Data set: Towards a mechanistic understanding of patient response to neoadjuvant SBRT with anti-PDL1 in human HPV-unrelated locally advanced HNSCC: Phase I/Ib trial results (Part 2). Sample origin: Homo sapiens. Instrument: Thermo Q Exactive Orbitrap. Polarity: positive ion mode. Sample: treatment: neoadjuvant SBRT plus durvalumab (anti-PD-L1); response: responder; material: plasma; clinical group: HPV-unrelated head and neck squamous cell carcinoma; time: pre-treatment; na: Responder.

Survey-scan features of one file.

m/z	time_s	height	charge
144.837	136	1.7e4	-
145.030	136	1.5e4	-
146.832	136	9.5e3	-
140.082	136	1.6e5	-
81.045	136	1.2e5	-
113.071	136	1.1e5	-
80.049	136	1.5e4	-
102.947	136	5.0e3	-
144.935	137	1.1e4	-
835.602	137	7.1e3	-
95.060	137	2.5e4	-
148.981	137	1.2e4	-
844.489	138	1.6e4	-
365.135	138	1.1e4	-
821.494	138	1.1e4	-
171.943	138	5.4e4	-
129.958	138	2.5e4	-
145.127	138	1.5e4	-
132.003	138	1.5e4	-
830.566	138	1.2e4	-
848.520	138	1.1e4	-
144.924	138	1.0e4	-
732.609	138	9.5e3	-
160.001	138	8.8e3	-
226.011	138	7.1e3	-
131.962	138	3.9e4	-
148.987	138	2.5e4	-
502.292	138	9.8e3	-
104.952	138	8.1e3	-
130.159	138	7.3e3	-
145.029	139	1.1e4	-
846.496	139	9.5e3	-
221.870	139	7.1e3	-
81.045	139	9.3e4	-
113.071	139	9.1e4	-
795.574	139	6.1e3	-
69.045	141	2.3e4	-
79.990	142	7.4e3	-
80.948	142	1.1e5	-
90.977	142	5.5e4	-
145.031	142	1.5e4	-
144.934	142	1.4e4	-
158.964	142	9.1e3	-
96.922	142	6.9e3	-
140.068	142	6.8e3	-
147.030	142	5.4e3	-
796.523	142	5.1e3	-
140.082	143	4.8e4	-
796.617	143	4.3e3	-
821.493	143	8.5e3	-
145.033	143	8.2e3	-
145.022	143	7.0e3	-
253.227	143	1.7e4	-
524.274	143	1.5e4	-
104.107	143	1.5e4	-
313.234	143	1.1e4	-
733.556	143	9.0e3	-
831.569	143	7.9e3	-
136.112	143	7.5e3	-
763.594	143	5.7e3	-
766.536	143	5.1e3	-
354.284	143	3.9e3	-
502.292	144	4.3e4	1
138.906	144	8.1e3	-
793.557	144	5.0e3	-
90.072	144	2.5e3	-
805.554	145	2.8e4	-
802.535	145	1.1e4	1
794.566	145	9.2e3	2
744.553	145	9.0e3	-
111.522	145	8.7e3	-
829.554	145	7.3e3	-
836.669	145	6.1e3	-
617.179	145	5.2e3	-
792.586	145	4.8e3	-
753.588	145	4.1e3	-
74.096	145	1.0e5	-
107.967	145	5.7e3	-
82.945	146	3.1e4	-
100.112	146	7.1e3	-
221.870	146	5.6e3	-
327.250	146	1.2e4	-
322.295	146	6.7e3	-
113.017	146	5.4e3	-
132.035	146	3.9e3	-
785.588	147	6.7e4	-
781.555	147	5.8e4	-
807.571	147	3.8e4	-
834.599	147	2.8e4	-
524.370	147	2.5e4	-
725.556	147	2.0e4	-
184.073	147	1.1e4	-
830.566	147	9.4e3	-
795.573	147	7.7e3	2
814.625	147	7.6e3	-
528.307	147	6.5e3	-
824.553	147	5.1e3	-
845.494	147	4.3e3	-
860.609	147	3.9e3	-
76.039	147	2.6e3	-
